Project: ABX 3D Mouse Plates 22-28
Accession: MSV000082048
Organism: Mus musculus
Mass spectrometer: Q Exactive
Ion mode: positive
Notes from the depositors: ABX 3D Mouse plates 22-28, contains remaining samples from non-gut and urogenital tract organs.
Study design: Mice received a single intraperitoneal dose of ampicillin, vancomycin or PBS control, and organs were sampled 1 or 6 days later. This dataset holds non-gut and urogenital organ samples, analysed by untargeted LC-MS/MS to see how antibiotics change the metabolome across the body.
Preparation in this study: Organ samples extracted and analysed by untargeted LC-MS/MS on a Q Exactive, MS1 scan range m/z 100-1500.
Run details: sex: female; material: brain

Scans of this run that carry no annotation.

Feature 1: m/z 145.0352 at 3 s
- large (over 10%): 122.0192 121.9662 84.9597
- small (up to 10%): 126.9556 104.0088 97.0076 118.9674 55.9350 103.9554 72.9377 145.0354 90.9476 78.9975 62.9295

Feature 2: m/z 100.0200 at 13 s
- large (over 10%): 82.0139 58.9982 77.0086 59.9409 88.0043
- small (up to 10%): 59.9307 58.9331 83.0143 72.9375 84.0808 89.0018 59.9991 57.9352 95.0190 58.9538 97.0095 84.0445 78.0093 58.0655

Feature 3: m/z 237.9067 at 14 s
- large (over 10%): 195.0029 86.0966 176.9925
- small (up to 10%): 178.9699 169.9860 87.0998 177.9753 194.1287 153.9492 193.7717 209.0429 145.9972 211.2708

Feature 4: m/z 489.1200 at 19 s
- large (over 10%): 184.0737 264.0395 360.0612
- small (up to 10%): 188.0235 378.0707 104.1072 112.0509 380.7647 193.1836

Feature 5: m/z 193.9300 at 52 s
- large (over 10%): 135.0440 58.0656 188.9242 193.9304
- small (up to 10%): 170.9133 107.0490 133.0655 164.8560 78.9627 121.8889 84.9600

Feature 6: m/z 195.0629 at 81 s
- large (over 10%): 135.0440 58.0657 136.0474
- small (up to 10%): 107.0488 55.9349 195.0631 154.9424 182.0856 86.1072 53.9131

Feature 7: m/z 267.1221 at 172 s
- large (over 10%): 107.0491 175.0751 267.1204 79.0544 135.0439 173.0599 145.0649 131.0493 217.0867 249.1120 147.0800 171.0802 81.0340 133.0652
- small (up to 10%): 189.0907 85.0283 119.0855 117.0700 167.0706 105.0705 129.0690 102.9418 127.1462

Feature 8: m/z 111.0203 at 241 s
- large (over 10%): 88.0043 97.0095 89.0020 70.9421 87.0040 70.9581
- small (up to 10%): 88.9523 98.0073 69.9343 55.0547 78.9992 77.9991 83.0494 79.0183 69.0702 67.0545 70.0656 88.9687 55.0184 56.9653 93.0700 55.9349 70.0128 81.0703 69.0452 106.0150 65.0389 78.0762

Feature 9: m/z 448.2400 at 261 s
- large (over 10%): 448.2395
- small (up to 10%): 169.9061 431.2623 383.9388 249.1071 129.0903 386.7411 89.0603 183.1149 166.0278

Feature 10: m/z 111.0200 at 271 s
- large (over 10%): 88.0043 97.0096 89.0020 87.0041
- small (up to 10%): 98.0072 70.9421 70.9582 88.9523 69.9342 56.9652 78.9991 88.9685 77.9990 55.0547 106.0148 57.9353

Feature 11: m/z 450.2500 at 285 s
- large (over 10%): 450.2528 319.1517 320.1548
- small (up to 10%): 340.6913 214.2474 296.0206 299.9156 58.0622

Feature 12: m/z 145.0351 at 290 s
- large (over 10%): 122.0192 121.9662
- small (up to 10%): 62.9295 103.9556 104.0086 84.9600 97.0076 117.0699 118.9674 122.9640 145.0353 78.9971 120.9651 105.0698 140.0299 91.0542 60.9869

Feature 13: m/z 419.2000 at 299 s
- large (over 10%): 419.2008 401.1951
- small (up to 10%): 243.1160 312.0388 256.7870 269.2466 70.9818 59.9485

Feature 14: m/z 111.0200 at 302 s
- large (over 10%): 88.0043 97.0096 89.0020 87.0041
- small (up to 10%): 70.9421 98.0073 70.9582 78.9990 77.9989 88.9524 69.9343 88.9684 57.9353

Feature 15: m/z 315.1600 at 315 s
- large (over 10%): 315.1570
- small (up to 10%): 115.9647 131.0858 129.0698 171.1158 268.9109 199.1114 105.9884 117.0705 93.0701 105.0697 51.0437

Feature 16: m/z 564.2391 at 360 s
- large (over 10%): 503.1878 367.1957 504.1912 210.9684 154.9420 184.0742 228.9793
- small (up to 10%): 104.1070 172.9514 136.9313 521.2064 336.1445 184.1155 473.8991 446.3956 193.8423 333.2677 74.9833 83.8761 78.9855

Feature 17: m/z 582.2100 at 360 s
- large (over 10%): 228.9411 306.9868 140.9848 215.9564 157.0156 333.0040 177.0209 169.0160 243.9285 279.9641 293.9793 191.0367 166.9999 183.0317 521.1591 215.0360 151.0052 79.0543 155.0002 207.0311 148.9896 229.0512 257.0835
- small (up to 10%): 347.0203 217.0533 278.9921 231.0663 318.9895

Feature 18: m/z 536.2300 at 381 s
- large (over 10%): 271.9828 184.0735 215.9571 213.9405 475.1751 228.9406
- small (up to 10%): 321.0027 181.0520 209.0842 195.0676 272.0120 335.0179 86.0966 294.9898 377.0656 306.9877 171.0319 293.9805 167.0367 269.9659 536.2330 95.0858 185.9455 253.9728 363.0496 321.0391 357.2161 169.1612

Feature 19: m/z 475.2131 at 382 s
- large (over 10%): 475.2137 172.9523 210.9685 228.9790 154.9416 457.2029 136.9315
- small (up to 10%): 339.2218 433.2050 91.8847

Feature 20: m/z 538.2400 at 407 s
- large (over 10%): 271.9824 215.9570 213.9405
- small (up to 10%): 269.9657 155.0105 91.9100 313.2723 57.0704 354.7369 65.0949 62.9701

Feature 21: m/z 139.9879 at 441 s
- large (over 10%): 116.9719 57.9352
- small (up to 10%): 98.9613 74.0967 139.9879 56.9653 72.9374 126.9670

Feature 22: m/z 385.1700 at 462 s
- large (over 10%): 189.0056 385.1677 174.9905 140.9846 211.0257 170.9949 185.0107 209.0114 237.0418 143.0003 169.0159 131.0000 167.0003 223.0261 215.0210 197.0109 203.0211 157.0157 155.0006 205.0146
- small (up to 10%): 186.9897 251.0574 183.0313 116.9846 201.0053 191.0359 217.0157 190.9998

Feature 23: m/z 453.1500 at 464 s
- large (over 10%): 89.0598 133.0857 239.1488 240.1524
- small (up to 10%): 250.0304

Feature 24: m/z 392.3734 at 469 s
- large (over 10%): 89.0598 151.0963 133.0854 195.1231
- small (up to 10%): 90.0632 168.1273

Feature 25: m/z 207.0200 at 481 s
- large (over 10%): 115.9641 133.9747 184.0016
- small (up to 10%): 165.9910 116.9721 156.9909 84.9599 84.9456 138.9802 142.9753 165.1138

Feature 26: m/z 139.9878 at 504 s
- large (over 10%): 116.9719 57.9353 98.9613
- small (up to 10%): 74.0967 139.9879 126.9673 72.9374 117.9756

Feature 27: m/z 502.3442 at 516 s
- large (over 10%): 401.2246 457.2873 345.1599
- small (up to 10%): 113.0583 402.2257 277.0532 121.8766 84.8663 59.0256

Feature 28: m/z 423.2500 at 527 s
- large (over 10%): 359.2087 189.0052 174.9901 173.0108 341.1986 377.2221 187.0261 177.0060 116.9720 131.0003 158.9951 116.9845 199.0265 203.0211 170.9953 185.0109 145.0159 191.0217
- small (up to 10%): 181.0521 213.0423 157.0157 358.2123 143.0003 167.0363 195.0683 289.1272 209.0826 153.0198

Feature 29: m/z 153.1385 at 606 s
- large (over 10%): 153.1385 87.9774
- small (up to 10%): 126.0661 98.0076 78.8742

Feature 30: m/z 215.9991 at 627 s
- large (over 10%): 87.9770 173.9890
- small (up to 10%): 176.0076 129.9580 84.9257
